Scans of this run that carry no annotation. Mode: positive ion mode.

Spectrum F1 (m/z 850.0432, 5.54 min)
strong (>30%): 808.008 850.054
medium (5-30%): 147.045 154.041 226.045 263.196 299.925 337.172 386.091 433.956 435.247 471.952 481.264 491.759 529.333 563.964 572.309 635.968 675.984 676.977 683.440 783.086 801.077 806.120 807.916 809.020 813.458 846.970

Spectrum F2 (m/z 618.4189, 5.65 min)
strong (>30%): 618.418
weak (<5%): 133.084 167.943 168.106 193.047 215.087 219.119 258.193 258.284 265.161 265.225 267.941 279.237 321.016 321.241 330.979 333.940 370.116 373.969 429.271 510.063 563.334 586.390 598.766 615.382 615.427 616.416 616.469

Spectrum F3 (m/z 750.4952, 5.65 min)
strong (>30%): 750.498
medium (5-30%): 145.122 185.090 217.080 229.130 269.190 272.015 277.176 286.235 302.086 348.117 372.161 378.197 388.158 389.266 435.081 481.281 495.073 502.300 590.792 625.568 679.457 691.377 726.803 731.447 746.612 747.979 748.440

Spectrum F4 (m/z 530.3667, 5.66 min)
strong (>30%): 530.363
medium (5-30%): 135.081 153.103 175.129 191.121 193.157 199.169 219.153 223.143 227.118 228.916 250.172 255.255 266.171 299.090 301.146 344.205 345.181 372.718 384.244 413.267 452.304 475.307 495.281 509.391 511.354 523.854 528.392

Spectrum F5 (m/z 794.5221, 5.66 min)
strong (>30%): 794.516
medium (5-30%): 147.058 215.054 221.135 228.068 251.190 258.285 320.300 323.200 338.022 367.200 385.080 401.763 402.315 410.209 447.020 623.086 649.373 713.487 716.547 736.465 746.925 759.489 770.292 773.447 779.450 786.817 792.574

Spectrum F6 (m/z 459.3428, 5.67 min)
strong (>30%): 282.279
medium (5-30%): 205.160 280.187 283.284 326.300 373.184 401.285 443.264
weak (<5%): 113.965 133.083 135.093 147.117 159.142 199.166 217.100 223.136 256.229 263.178 321.839 337.149 341.243 379.178 434.191 438.136 456.323 457.056 457.180 457.330

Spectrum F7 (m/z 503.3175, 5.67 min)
strong (>30%): 503.316
medium (5-30%): 91.054 121.104 145.085 188.134 189.135 219.140 227.143 232.125 236.164 261.819 265.062 268.261 269.267 273.227 305.116 373.257 380.273 385.181 391.306 406.323 422.238 429.346 437.214 458.277 470.333 483.294 501.284

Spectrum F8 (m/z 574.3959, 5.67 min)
strong (>30%): 574.393
medium (5-30%): 87.048 147.046 229.122 258.278 259.286 261.137 499.210 572.440
weak (<5%): 105.066 117.083 133.088 175.097 177.108 254.247 299.156 321.185 339.246 351.296 429.055 506.199 534.063 539.117 550.332 554.350 563.352 571.393 572.172

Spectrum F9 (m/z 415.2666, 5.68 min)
strong (>30%): 415.268
medium (5-30%): 112.964 119.084 133.090 199.077 199.167 236.207 280.255 297.261 310.229 331.097 331.165 356.296 368.149 370.121 377.146 390.135 392.101 393.112 396.174 399.297 399.323 413.156
weak (<5%): 393.080

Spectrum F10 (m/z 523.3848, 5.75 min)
strong (>30%): 157.123 251.186
medium (5-30%): 95.085 99.068 99.078 116.080 120.066 151.089 157.097 173.090 177.106 186.081 208.087 215.168 260.239 285.210 315.934 317.189 331.248 337.174 395.275 402.205 460.335 462.132 490.306 493.848 507.399 520.362

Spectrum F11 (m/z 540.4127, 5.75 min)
strong (>30%): 523.382 537.402 540.411
medium (5-30%): 117.092 157.121 167.990 193.069 205.109 226.123 228.123 233.173 247.098 255.244 256.217 288.044 327.205 349.179 363.218 407.179 494.416 497.328 498.484 499.091 501.083 524.385 525.380 537.336 538.413

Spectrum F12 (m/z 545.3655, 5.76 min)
strong (>30%): 228.119 545.362
medium (5-30%): 543.327
weak (<5%): 101.056 119.072 123.121 145.124 173.120 182.125 193.123 207.122 225.174 229.147 236.138 242.102 263.161 299.147 301.123 313.195 333.196 337.234 426.125 451.280 495.138 498.515 507.326 509.102 542.365

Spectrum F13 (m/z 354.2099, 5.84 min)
strong (>30%): 159.008 313.181 331.193 331.312 354.211
medium (5-30%): 95.012 143.007 180.792 193.126 199.039 237.157 257.234 273.231 277.214 295.173 301.221 303.011 303.249 314.177 317.207 321.064 321.232 345.091 351.668 351.960
weak (<5%): 320.998 352.224

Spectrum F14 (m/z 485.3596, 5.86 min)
strong (>30%): 308.294
medium (5-30%): 309.296 310.301 327.208
weak (<5%): 111.086 133.082 177.100 177.111 193.102 205.152 223.165 227.128 228.091 228.131 240.033 276.156 283.177 307.178 311.312 351.132 352.339 401.170 407.328 424.244 459.144 471.289 483.335 485.365

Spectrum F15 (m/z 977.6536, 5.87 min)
strong (>30%): 341.207 342.215 659.417 660.435
medium (5-30%): 131.069 199.124 214.080 230.116 298.269 306.184 323.200 324.213 339.184 355.166 368.656 395.259 475.361 477.303 480.358 493.191 561.281 563.296 656.403 662.449 676.381 934.675 955.483 977.659

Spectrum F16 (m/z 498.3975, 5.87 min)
strong (>30%): 187.148 235.176 409.311 481.382 482.375 496.336 498.396
medium (5-30%): 89.056 121.105 126.137 177.160 193.197 205.082 212.969 216.056 226.114 227.173 233.120 259.168 273.196 315.231 321.126 413.297 413.317 426.244 445.236 454.113 465.544

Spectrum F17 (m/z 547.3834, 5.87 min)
strong (>30%): 547.377
medium (5-30%): 133.085 146.090 147.101 171.176 175.093 207.125 228.121 229.129 239.138 318.198 322.227 341.213 343.210 381.204 529.330 545.378
weak (<5%): 166.087 246.170 286.998 293.207 328.287 476.102 489.306 532.400 536.377 538.397 545.784

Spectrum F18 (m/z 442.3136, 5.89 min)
strong (>30%): 442.314
medium (5-30%): 179.108 189.160 191.154 207.116 215.137 231.200 243.109 277.125 282.290 283.174 300.174 304.082 327.230 344.124 354.221 363.319 369.228 377.276 384.317 396.227 400.150 403.178 408.269 420.206 423.364 440.277 440.393

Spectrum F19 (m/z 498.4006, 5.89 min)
strong (>30%): 187.149 228.122 235.171 248.098 409.313 413.308 437.306 481.364 483.389 498.396
medium (5-30%): 99.079 104.105 140.117 141.123 145.126 157.094 159.119 165.131 169.107 171.169 209.130 217.194 229.125 247.168 273.247 323.194 355.232 441.296

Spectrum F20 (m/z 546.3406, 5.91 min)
strong (>30%): 228.119
medium (5-30%): 89.062 131.068 157.085 193.084 193.157 207.100 229.103 229.127 249.113 258.276 272.148 283.171 319.224 331.298 339.187 341.205 363.168 375.212 399.267 437.226 453.482 530.354 538.223 542.833 543.286 543.354 544.335

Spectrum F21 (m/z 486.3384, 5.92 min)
strong (>30%): 486.337
medium (5-30%): 85.098 89.059 102.068 118.100 131.070 133.086 147.117 149.131 185.191 243.210 271.220 308.298 318.272 319.223 332.280 338.203 343.202 352.322 355.887 359.177 379.189 403.171 413.296 420.226 425.340 428.324 474.787

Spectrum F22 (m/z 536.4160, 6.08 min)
strong (>30%): 254.248
medium (5-30%): 255.251 492.393 493.377 536.416
weak (<5%): 133.090 240.230 304.157 457.323 493.327 494.415 511.279 534.856

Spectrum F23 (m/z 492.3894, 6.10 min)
strong (>30%): 254.248 492.390
medium (5-30%): 255.251 299.700 448.369 453.336
weak (<5%): 87.044 133.087 135.085 177.109 189.124 208.095 212.236 237.150 243.116 282.145 283.193 323.313 326.746 329.251 372.303 435.166 445.153 449.363 459.276 472.345 473.354 490.358

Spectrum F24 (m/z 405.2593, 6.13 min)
strong (>30%): 254.246 405.258
medium (5-30%): 127.037 152.096 180.146 225.123 233.069 251.171 255.256 293.135 319.227 325.190 335.142 344.247 347.190 360.201 363.144 363.182 367.173 389.130 403.405
weak (<5%): 256.007 343.255 365.172 403.273

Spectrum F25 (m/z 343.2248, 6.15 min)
strong (>30%): 341.211 343.220
medium (5-30%): 85.100 121.064 163.075 164.079 183.089 205.193 251.176 277.157 279.124 295.174 297.171 325.233 327.210 340.222 341.262
weak (<5%): 297.216

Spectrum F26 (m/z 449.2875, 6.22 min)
strong (>30%): 449.287
medium (5-30%): 103.073 145.065 147.104 187.036 215.196 226.077 227.197 229.213 263.189 327.211 331.241 383.149 420.388
weak (<5%): 100.056 133.085 152.060 223.062 273.243 284.248 357.143 367.157 388.162 395.160 420.196 429.273 434.137 447.198

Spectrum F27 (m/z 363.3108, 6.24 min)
strong (>30%): 89.059 123.119 177.114 195.124 363.315
medium (5-30%): 177.161 210.104 213.214 215.121 257.219 277.095 283.230 303.225 316.263 322.247 323.165 347.190 361.184 361.232 361.270
weak (<5%): 331.700

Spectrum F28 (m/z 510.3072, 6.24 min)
strong (>30%): 385.292 429.317
medium (5-30%): 89.058 227.200 386.300 430.321 431.329 465.253 495.390 507.290
weak (<5%): 101.061 124.997 133.092 149.104 219.121 219.164 248.207 251.082 255.236 259.183 365.251 369.256 412.293 434.781 463.778 492.305 507.323 508.310

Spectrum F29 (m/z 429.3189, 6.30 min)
strong (>30%): 429.318
medium (5-30%): 310.308 311.312
weak (<5%): 95.086 127.156 147.108 178.949 183.174 219.096 227.201 230.245 250.017 279.231 295.202 309.278 314.157 337.193 346.199 348.315 353.170 366.209 367.262 374.286 391.301 400.174 411.371 427.307 427.765

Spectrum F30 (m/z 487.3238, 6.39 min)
strong (>30%): 485.293 485.792 487.324
medium (5-30%): 89.059 121.064 165.086 177.109 485.347
weak (<5%): 127.146 133.085 176.151 199.090 199.127 199.147 209.115 210.115 237.143 243.148 265.165 291.231 331.164 335.264 353.214 359.210 441.290 469.331 471.347 484.355

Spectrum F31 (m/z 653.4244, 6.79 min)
strong (>30%): 653.424
medium (5-30%): 651.395
weak (<5%): 97.102 117.096 131.070 131.094 189.149 191.127 195.129 207.159 209.088 219.119 229.226 243.237 249.169 282.246 286.128 303.223 454.257 456.293 475.812 505.290 526.273 553.297 570.439 575.404 589.285 650.425

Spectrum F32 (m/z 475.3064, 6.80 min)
strong (>30%): 473.344
medium (5-30%): 83.088 117.090 133.084 134.094 175.133 186.092 187.148 191.181 201.177 218.104 229.191 235.169 273.242 315.181 341.286 351.228 359.294 373.226 377.189 438.360 451.280 455.343 458.362 472.362 472.835 475.303
weak (<5%): 307.184

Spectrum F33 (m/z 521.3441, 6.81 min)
strong (>30%): 521.345
medium (5-30%): 518.347 518.841 519.345
weak (<5%): 87.080 89.061 90.063 129.091 131.103 133.091 149.128 161.121 177.107 191.128 221.146 248.151 274.238 381.180 394.996 422.222 476.383 479.348 480.314 481.267 482.375 491.198 519.289 519.833

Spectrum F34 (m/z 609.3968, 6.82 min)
strong (>30%): 609.398
medium (5-30%): 109.114 131.105 134.099 171.177 185.199 292.159 531.395 607.341 607.398
weak (<5%): 155.064 227.197 229.214 234.183 243.153 243.233 261.169 273.222 287.143 294.196 297.074 311.252 509.289 510.270 560.394 606.380 606.429 606.908

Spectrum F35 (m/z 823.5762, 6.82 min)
strong (>30%): 823.576
weak (<5%): 177.105 251.066 259.245 265.016 272.259 285.000 312.214 349.136 365.124 372.186 417.249 421.209 519.103 534.334 575.335 644.289 657.417 778.035 815.000 819.525 819.628 820.003 820.552 820.631 820.799 821.043 821.542

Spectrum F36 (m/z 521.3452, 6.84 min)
strong (>30%): 521.344
medium (5-30%): 103.073 518.345 518.858
weak (<5%): 87.082 98.985 129.107 133.087 162.043 166.095 171.174 175.143 177.112 199.169 212.023 229.226 233.210 237.173 282.107 347.197 403.220 433.309 434.281 461.818 463.261 505.379 518.282 519.341

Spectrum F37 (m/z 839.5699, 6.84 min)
strong (>30%): 837.565 839.568
medium (5-30%): 131.103 164.924 350.161 371.189 395.229 437.285 519.316 665.307 837.011
weak (<5%): 226.103 301.009 377.214 385.207 453.298 483.273 508.730 685.336 707.491 725.452 772.773 780.591 835.484 835.566 835.626 836.636 836.933

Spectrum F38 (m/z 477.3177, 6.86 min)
strong (>30%): 477.324
medium (5-30%): 124.120 133.087 134.103 161.121 191.127 215.182 215.196 219.136 237.155 266.836 267.200 313.108 349.160 393.352 394.327 399.329 428.378 431.107 431.264 435.163 437.307 438.311 449.286 457.177 474.348 475.334 475.370

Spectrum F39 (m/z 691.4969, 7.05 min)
strong (>30%): 691.495
medium (5-30%): 688.463
weak (<5%): 99.989 103.077 191.139 216.917 247.049 253.130 257.141 268.189 283.970 355.249 364.081 373.240 404.238 419.275 420.686 465.320 491.292 500.354 502.180 559.856 596.902 688.519 689.237 689.402 689.475 689.521

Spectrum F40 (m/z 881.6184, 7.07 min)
strong (>30%): 881.620
weak (<5%): 125.133 164.916 214.088 216.137 228.122 239.084 240.231 259.209 261.058 269.151 305.220 321.155 373.233 431.037 452.109 479.350 494.229 555.973 615.453 640.350 734.273 769.934 785.237 863.619 877.539 878.563 879.604

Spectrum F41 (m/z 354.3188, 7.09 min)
strong (>30%): 313.293 331.306 354.320
medium (5-30%): 77.003 99.063 131.093 133.093 143.102 143.125 147.082 155.145 178.168 286.842 308.283 332.304 336.307 337.321 348.700 352.127 352.263
weak (<5%): 310.051 310.343 334.062

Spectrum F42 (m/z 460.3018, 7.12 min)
strong (>30%): 195.139 261.128 381.307 460.303
medium (5-30%): 109.102 123.117 133.085 147.097 177.112 190.125 201.176 232.828 246.863 247.139 250.180 281.052 288.236 299.066 351.711 379.208 397.222 410.366 414.274 421.309 439.355 441.321 457.394 458.379

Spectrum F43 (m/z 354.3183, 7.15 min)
strong (>30%): 354.316
medium (5-30%): 75.025 76.025 82.002 99.062 101.039 103.058 111.119 137.128 170.100 195.095 203.145 235.906 240.167 313.295 313.327 314.296 314.319 331.301 332.257 332.304 335.235 335.298 337.328 338.339 352.319
weak (<5%): 282.063 316.194

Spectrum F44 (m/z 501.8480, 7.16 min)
strong (>30%): 87.043 89.059 103.075 125.133 133.084 141.112 147.103 161.115 177.114 191.130 199.177 210.111 221.140 221.167 227.123 235.129 279.184 309.192 320.179 324.202 417.277 421.289 457.270 490.848 492.352 494.294 499.340 499.655

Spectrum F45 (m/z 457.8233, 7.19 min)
strong (>30%): 89.059 117.091 133.082 232.127 351.190 449.311 449.805 450.314
medium (5-30%): 87.046 115.074 134.087 173.080 190.170 199.118 204.086 205.145 235.154 255.211 281.195 283.178 340.222 365.154 377.216 446.833

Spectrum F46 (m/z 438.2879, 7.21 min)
strong (>30%): 438.290
medium (5-30%): 89.059 177.109 427.290 427.797
weak (<5%): 81.030 103.078 117.089 133.092 166.092 188.103 205.150 232.141 233.150 241.189 286.208 286.282 305.100 311.258 333.189 375.201 399.324 403.346 413.323 416.187 428.305 435.798 436.305

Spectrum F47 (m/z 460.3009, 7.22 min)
strong (>30%): 89.059 133.084 177.116 205.154 273.244 408.029 426.039 458.350 460.301
medium (5-30%): 87.079 147.090 149.132 150.134 187.145 191.123 219.200 233.201 236.203 281.048 287.229 301.214 333.211 357.282 386.324 395.284 419.186 441.300 457.348

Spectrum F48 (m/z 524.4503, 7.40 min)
strong (>30%): 89.058 103.079 111.119 141.167 190.879 229.222 286.721 480.350 480.393 487.830 489.289 491.293 521.485 524.446
medium (5-30%): 107.965 127.148 177.998 205.147 288.209 296.338 309.186 327.185 367.295 373.205 389.339 454.330 507.417 516.003

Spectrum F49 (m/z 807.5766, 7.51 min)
strong (>30%): 807.566
medium (5-30%): 805.576
weak (<5%): 117.090 145.119 184.074 205.147 226.228 230.222 266.172 299.198 330.243 343.222 353.209 375.197 377.258 403.820 440.713 471.182 477.346 503.357 592.391 600.350 620.739 631.395 689.396 769.476 804.523 805.535

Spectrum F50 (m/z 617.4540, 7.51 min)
strong (>30%): 617.459
medium (5-30%): 102.064 117.088 135.117 173.134 189.162 197.116 215.127 227.930 255.211 259.243 287.273 329.167 367.290 425.314 430.319 535.302 543.769 555.109 555.306 559.807 573.393 587.034 599.539 614.354 615.353 615.442 615.528

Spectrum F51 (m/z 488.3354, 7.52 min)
strong (>30%): 488.334
medium (5-30%): 81.030 85.104 89.060 96.090 123.118 125.133 127.150 133.093 177.113 189.167 192.919 196.126 202.166 220.803 254.249 304.181 317.196 337.197 375.156 397.327 409.271 434.309 444.284 448.225 451.262 473.367 486.378

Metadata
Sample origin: Homo sapiens
Acquired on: maXis
Preparation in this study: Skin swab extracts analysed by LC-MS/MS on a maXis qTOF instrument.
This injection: material: skin swab extract
Title: skin swabs
Keywords: skin swabs, lesions
